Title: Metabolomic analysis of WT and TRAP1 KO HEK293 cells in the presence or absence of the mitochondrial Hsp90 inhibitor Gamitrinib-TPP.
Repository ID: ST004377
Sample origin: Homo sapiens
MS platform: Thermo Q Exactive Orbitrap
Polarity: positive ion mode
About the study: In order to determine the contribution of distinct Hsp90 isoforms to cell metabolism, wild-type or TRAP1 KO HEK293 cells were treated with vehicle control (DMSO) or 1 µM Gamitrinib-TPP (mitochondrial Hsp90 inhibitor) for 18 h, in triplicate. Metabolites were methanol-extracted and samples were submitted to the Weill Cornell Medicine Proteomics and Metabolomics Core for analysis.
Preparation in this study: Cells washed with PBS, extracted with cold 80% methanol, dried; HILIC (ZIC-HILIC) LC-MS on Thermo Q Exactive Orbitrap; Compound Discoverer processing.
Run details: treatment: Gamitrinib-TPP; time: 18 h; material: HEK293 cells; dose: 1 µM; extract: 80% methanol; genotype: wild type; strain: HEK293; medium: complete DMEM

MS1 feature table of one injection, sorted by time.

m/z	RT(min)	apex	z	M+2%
224.128	8.43	9.9e4	-	-
148.993	8.43	6.3e4	-	-
209.052	8.43	2.1e4	-	-
380.048	8.43	1.8e4	-	-
107.967	8.45	1.1e5	-	-
320.039	8.45	5.8e4	-	-
123.941	8.45	2.3e4	-	-
402.042	8.45	1.9e4	-	-
228.098	8.45	1.9e4	-	-
268.014	8.45	1.8e4	-	-
263.085	8.47	2.2e5	1	12
279.063	8.47	1.0e5	-	-
304.062	8.47	9.6e4	-	-
244.053	8.47	7.9e4	-	-
193.118	8.47	6.1e4	-	-
202.043	8.47	5.9e4	-	-
247.028	8.47	3.7e4	-	-
386.065	8.47	3.3e4	-	-
262.051	8.47	2.1e4	-	-
282.080	8.47	1.9e4	-	-
284.046	8.47	1.7e4	-	-
278.029	8.47	1.6e4	-	-
188.054	8.49	8.1e4	-	-
185.021	8.49	5.6e4	-	-
361.119	8.49	5.2e4	-	-
262.091	8.49	5.0e4	-	-
217.118	8.49	3.9e4	-	-
336.120	8.49	3.3e4	-	-
377.097	8.49	3.1e4	-	-
320.143	8.49	3.0e4	-	-
301.111	8.49	3.0e4	-	-
339.137	8.49	2.6e4	-	-
374.213	8.49	2.4e4	-	-
76.076	8.49	2.1e4	-	-
175.023	8.49	1.9e4	-	-
241.103	8.52	2.1e5	-	-
187.108	8.52	1.3e5	-	-
257.081	8.52	6.3e4	-	-
200.027	8.52	4.9e4	-	-
314.139	8.52	4.0e4	-	-
242.037	8.52	3.5e4	-	-
331.117	8.52	2.4e4	-	-
396.195	8.52	2.3e4	-	-
182.026	8.52	2.2e4	-	-
193.143	8.52	1.9e4	-	-
203.077	8.52	1.8e4	-	-
261.070	8.54	6.5e4	-	-
299.095	8.54	5.6e4	-	-
372.198	8.54	5.4e4	-	-
394.180	8.54	5.2e4	-	-
334.104	8.54	4.1e4	-	-
337.122	8.54	4.0e4	-	-
178.024	8.54	3.8e4	-	-
317.155	8.54	3.6e4	-	-
288.203	8.54	3.5e4	-	-
243.101	8.54	3.4e4	-	-
416.161	8.54	3.2e4	-	-
353.099	8.54	2.9e4	-	-
245.012	8.54	2.9e4	-	-
306.081	8.54	2.7e4	-	-
298.161	8.54	2.1e4	-	-
410.156	8.54	2.1e4	-	-
302.046	8.54	2.1e4	-	-
220.043	8.54	2.0e4	-	-
312.122	8.56	7.9e4	1	-
200.049	8.56	7.6e4	-	-
428.125	8.56	6.3e4	-	-
370.182	8.56	4.7e4	-	-
392.164	8.56	4.6e4	-	-
297.080	8.56	4.6e4	-	-
139.018	8.56	4.5e4	-	-
313.074	8.56	4.1e4	-	-
277.047	8.56	4.1e4	-	-
315.140	8.56	3.9e4	-	-
430.141	8.56	3.5e4	-	-
296.145	8.56	2.8e4	-	-
183.025	8.56	2.1e4	-	-
239.087	8.58	2.0e5	-	-
194.118	8.58	1.7e5	-	-
116.064	8.58	1.7e5	-	-
198.087	8.58	6.5e4	-	-
426.109	8.58	4.5e4	-	-
263.061	8.58	4.1e4	-	-
124.059	8.58	3.8e4	-	-
408.159	8.58	3.6e4	-	-
164.067	8.58	3.4e4	-	-
374.054	8.58	2.8e4	-	-
135.067	8.58	2.8e4	-	-
442.086	8.58	2.5e4	-	-
219.019	8.58	2.4e4	-	-
145.134	8.58	2.4e4	-	-
98.071	8.58	2.0e4	-	-
145.097	8.58	1.8e4	-	-
140.057	8.58	1.7e4	-	-
116.065	8.60	2.1e5	-	-
159.113	8.60	1.8e5	-	-
186.087	8.60	1.7e5	-	-
219.097	8.60	1.6e5	-	-
116.077	8.60	1.3e5	-	-
406.143	8.60	1.1e5	1	24
258.991	8.60	8.7e4	-	-
400.139	8.60	5.5e4	-	-
71.068	8.60	5.4e4	-	-
332.106	8.60	4.9e4	-	-
410.015	8.60	4.7e4	-	-
422.120	8.60	4.6e4	-	-
96.081	8.60	4.3e4	-	-
348.084	8.60	4.2e4	-	-
168.052	8.60	2.9e4	-	-
241.085	8.60	2.6e4	-	-
125.082	8.60	2.1e4	-	-
244.079	8.60	2.1e4	-	-
241.079	8.62	2.0e5	-	-
311.059	8.62	1.6e5	-	-
231.134	8.62	1.0e5	-	-
462.083	8.62	8.5e4	-	-
329.119	8.62	4.8e4	-	-
214.038	8.62	4.8e4	-	-
116.056	8.62	4.6e4	-	-
386.177	8.62	4.1e4	-	-
116.089	8.62	4.1e4	-	-
310.124	8.62	3.9e4	-	-
246.108	8.62	3.9e4	-	-
198.061	8.62	3.5e4	-	-
451.952	8.62	3.0e4	-	-
351.101	8.62	2.7e4	-	-
156.102	8.64	1.9e5	1	-
404.127	8.64	1.9e5	1	-
118.082	8.64	1.9e5	-	-
118.090	8.64	1.5e5	-	-
255.065	8.64	1.5e5	-	-
440.101	8.64	1.4e5	1	25
289.077	8.64	1.2e5	-	-
398.123	8.64	1.2e5	1	-
326.102	8.64	1.2e5	-	-
154.026	8.64	7.9e4	-	-
118.092	8.64	6.5e4	-	-
176.008	8.64	4.8e4	-	-
426.122	8.64	3.7e4	-	-
118.094	8.64	3.1e4	-	-
245.149	8.64	2.8e4	-	-
171.089	8.64	2.8e4	-	-
253.116	8.64	2.6e4	-	-
436.100	8.64	2.5e4	-	-
365.063	8.64	2.2e4	-	-
193.058	8.64	2.0e4	-	-
109.076	8.64	1.9e4	-	-
123.055	8.66	3.0e5	-	-
138.052	8.66	1.9e5	-	-
324.086	8.66	1.6e5	1	-
382.145	8.66	1.6e5	1	16
627.087	8.66	1.2e5	1	-
384.161	8.66	1.2e5	1	-
404.140	8.66	1.0e5	1	-
327.158	8.66	8.9e4	-	-
549.148	8.66	8.8e4	-	-
190.107	8.66	7.4e4	-	-
201.061	8.66	5.8e4	-	-
412.102	8.66	5.6e4	-	-
398.140	8.66	5.3e4	-	-
420.105	8.66	5.2e4	-	-
591.112	8.66	4.9e4	1	-
555.152	8.66	3.9e4	-	-
700.172	8.66	3.4e4	-	-
477.066	8.66	3.3e4	-	-
310.107	8.66	3.2e4	-	-
110.060	8.66	3.2e4	-	-
180.044	8.66	2.9e4	-	-
240.089	8.66	2.9e4	-	-
527.165	8.66	2.9e4	-	-
414.118	8.66	2.8e4	-	-
94.045	8.66	2.8e4	-	-
152.032	8.66	2.8e4	-	-
778.111	8.66	2.5e4	-	-
152.082	8.66	2.5e4	-	-
257.053	8.66	2.5e4	-	-
214.056	8.66	2.4e4	-	-
112.087	8.66	2.2e4	-	-
157.097	8.68	2.5e5	1	-
569.131	8.68	1.7e5	1	25
189.988	8.68	1.7e5	-	-
250.051	8.68	1.4e5	-	-
605.091	8.68	1.0e5	1	-
434.084	8.68	9.4e4	-	-
454.081	8.68	6.6e4	-	-
420.122	8.68	6.3e4	1	-
621.069	8.68	6.2e4	-	-
310.071	8.68	6.0e4	-	-
440.088	8.68	5.0e4	-	-
591.126	8.68	3.9e4	-	-
146.092	8.68	3.6e4	-	-
772.093	8.68	3.5e4	-	-
261.088	8.68	3.4e4	-	-
338.014	8.68	3.4e4	-	-
194.048	8.68	3.4e4	-	-
742.138	8.68	3.0e4	-	-
563.127	8.68	3.0e4	-	-
267.095	8.68	3.0e4	-	-
130.050	8.70	2.4e5	1	-
192.074	8.70	1.3e5	-	-
341.012	8.70	1.2e5	-	-
396.125	8.70	1.0e5	1	-
239.106	8.70	9.9e4	-	-
116.081	8.70	6.6e4	-	-
308.109	8.70	6.1e4	-	-
533.170	8.70	5.6e4	-	-
327.104	8.70	5.1e4	-	-
492.037	8.70	3.7e4	-	-
382.109	8.70	3.6e4	-	-
456.065	8.70	3.1e4	-	-
736.131	8.70	2.9e4	-	-
758.114	8.70	2.0e4	-	-
111.092	8.70	1.9e4	-	-
123.055	8.72	2.7e5	-	-
476.063	8.72	1.7e5	-	-
418.107	8.72	9.9e4	1	-
585.108	8.72	7.9e4	1	-
373.975	8.72	4.7e4	-	-
319.030	8.72	4.4e4	-	-
330.091	8.72	3.7e4	-	-
547.149	8.72	3.5e4	-	-
216.043	8.72	3.2e4	-	-
230.186	8.72	2.5e4	-	-
136.022	8.72	2.0e4	-	-
191.986	8.72	1.6e4	-	-
326.041	8.74	9.1e4	-	-
607.090	8.74	4.8e4	-	-
385.101	8.74	4.4e4	-	-
756.116	8.74	3.2e4	-	-
583.110	8.74	3.2e4	-	-
599.087	8.74	2.8e4	-	-
319.021	8.74	2.0e4	-	-
133.032	8.74	1.9e4	-	-
294.093	8.76	1.3e5	1	16
203.139	8.76	1.2e5	-	-
338.066	8.76	6.7e4	-	-
448.064	8.76	5.1e4	-	-
432.086	8.76	4.4e4	-	-
171.076	8.76	4.1e4	-	-
349.085	8.76	2.6e4	-	-
643.060	8.76	2.4e4	-	-
158.092	8.78	1.3e5	-	-
253.067	8.78	1.2e5	-	-
360.048	8.78	8.5e4	-	-
152.071	8.78	4.4e4	-	-
470.044	8.78	2.2e4	-	-
426.081	8.78	1.8e4	-	-
342.015	8.78	1.7e4	-	-
193.143	8.78	1.7e4	-	-
262.128	8.80	1.3e5	1	-
344.070	8.80	1.2e5	1	30
291.026	8.80	5.7e4	-	-
282.119	8.80	4.5e4	-	-
341.083	8.80	3.6e4	-	-
382.997	8.80	2.7e4	-	-
249.016	8.80	2.5e4	-	-
274.965	8.80	2.1e4	-	-
387.044	8.80	2.0e4	-	-
271.990	8.80	2.0e4	-	-
153.065	8.80	2.0e4	-	-
335.096	8.80	1.9e4	-	-
258.170	8.80	1.8e4	-	-
454.066	8.80	1.8e4	-	-
248.170	8.80	1.7e4	-	-
269.044	8.83	8.2e4	-	-
294.043	8.83	4.9e4	-	-
173.165	8.83	1.7e4	-	-
143.082	8.85	7.1e4	-	-
385.046	8.85	4.9e4	-	-
211.970	8.85	2.9e4	-	-
409.020	8.85	2.1e4	-	-
334.093	8.87	1.5e5	-	-
275.049	8.87	6.5e4	-	-
279.978	8.87	3.8e4	-	-
401.024	8.87	2.6e4	-	-
256.017	8.89	9.8e4	-	-
195.996	8.89	8.3e4	-	-
356.075	8.89	4.9e4	-	-
116.107	8.89	4.3e4	-	-
332.002	8.89	3.1e4	-	-
321.054	8.89	1.9e4	-	-
316.025	8.91	7.1e4	-	-
214.006	8.91	5.9e4	-	-
231.972	8.91	2.9e4	-	-
398.028	8.91	2.4e4	-	-
343.048	8.91	2.0e4	-	-
229.155	8.93	9.3e4	-	-
86.024	8.93	2.7e4	-	-
354.077	8.93	2.2e4	-	-
160.108	8.96	2.0e4	-	-
189.087	8.98	2.1e5	1	-
196.097	8.98	3.2e4	-	-
172.060	8.98	2.8e4	-	-
189.970	8.98	1.9e4	-	-
286.943	8.98	1.9e4	-	-
227.043	8.98	1.8e4	-	-
211.069	9.00	2.6e5	1	-
206.027	9.00	2.5e5	1	14
249.001	9.00	3.5e4	-	-
244.932	9.00	3.2e4	-	-
234.918	9.00	2.4e4	-	-
302.974	9.00	2.3e4	-	-
184.920	9.00	2.2e4	-	-
321.913	9.00	2.1e4	-	-
285.043	9.02	6.6e4	-	-
189.123	9.02	5.2e4	-	-
180.978	9.02	3.4e4	-	-
301.021	9.02	3.1e4	-	-
226.988	9.02	2.3e4	-	-
270.965	9.02	2.1e4	-	-
112.051	9.02	1.7e4	-	-
281.029	9.02	1.7e4	-	-
250.949	9.02	1.7e4	-	-
411.010	9.02	1.6e4	-	-
162.104	9.04	1.3e5	-	-
182.048	9.04	1.1e5	-	-
186.995	9.04	9.6e4	-	-
274.015	9.04	3.6e4	-	-
367.046	9.04	2.6e4	-	-
151.087	9.04	2.4e4	-	-
213.113	9.04	1.9e4	-	-
297.989	9.04	1.8e4	-	-
124.024	9.06	1.3e5	-	-
304.008	9.06	3.3e4	-	-
304.087	9.06	2.7e4	-	-
364.016	9.06	2.7e4	-	-
226.012	9.06	2.6e4	-	-
220.971	9.06	1.9e4	-	-
263.061	9.08	1.5e5	1	15
207.078	9.08	1.3e5	1	22
162.122	9.08	8.7e4	-	-
182.071	9.08	6.0e4	-	-
279.039	9.08	5.3e4	-	-
232.017	9.08	4.9e4	-	-
233.051	9.08	4.8e4	-	-
152.071	9.08	4.0e4	-	-
176.139	9.08	2.8e4	-	-
323.040	9.08	2.5e4	-	-
361.042	9.08	2.4e4	-	-
249.983	9.08	2.4e4	-	-
125.025	9.08	2.3e4	-	-
310.176	9.08	2.2e4	-	-
237.979	9.08	1.9e4	-	-
334.036	9.08	1.8e4	-	-
161.165	9.08	1.8e4	-	-
190.097	9.08	1.8e4	-	-
118.123	9.08	1.7e4	-	-
252.033	9.11	8.6e4	-	-
202.056	9.11	5.4e4	-	-
240.065	9.11	3.7e4	-	-
142.035	9.11	3.2e4	-	-
277.002	9.11	2.6e4	-	-
98.975	9.11	2.5e4	-	-
162.092	9.11	2.3e4	-	-
131.118	9.11	2.3e4	-	-
211.105	9.11	2.0e4	-	-
185.098	9.11	2.0e4	-	-
488.099	9.11	2.0e4	-	-
350.013	9.11	1.9e4	-	-
147.998	9.11	1.7e4	-	-
307.025	9.11	1.6e4	-	-
163.110	9.13	1.3e5	-	-
227.069	9.13	7.1e4	-	-
320.065	9.13	6.3e4	-	-
129.139	9.13	5.5e4	-	-
199.180	9.13	4.3e4	-	-
184.062	9.13	4.2e4	-	-
324.103	9.13	3.8e4	-	-
288.030	9.13	3.8e4	-	-
230.051	9.13	3.4e4	-	-
350.093	9.13	2.7e4	-	-
205.082	9.13	2.2e4	-	-
182.032	9.15	1.4e5	-	-
207.998	9.15	8.3e4	-	-
234.097	9.15	5.9e4	-	-
373.085	9.15	5.3e4	-	-
361.059	9.15	5.2e4	-	-
79.990	9.15	5.2e4	-	-
274.027	9.15	5.0e4	-	-
182.092	9.15	4.7e4	-	-
366.071	9.15	3.6e4	-	-
339.065	9.15	3.3e4	-	-
257.124	9.15	2.8e4	-	-
268.010	9.15	2.8e4	-	-
146.111	9.15	2.8e4	-	-
482.094	9.15	2.8e4	-	-
587.169	9.15	2.6e4	-	-
182.068	9.15	2.6e4	-	-
134.060	9.15	2.4e4	-	-
230.231	9.15	2.2e4	-	-
154.086	9.15	2.1e4	-	-
126.022	9.15	2.0e4	-	-
244.079	9.15	2.0e4	-	-
193.144	9.15	1.7e4	-	-
184.094	9.17	2.5e5	-	-
302.121	9.17	2.1e5	1	-
199.039	9.17	2.0e5	-	-
200.023	9.17	1.4e5	-	-
395.080	9.17	1.2e5	1	-
224.088	9.17	1.1e5	-	-
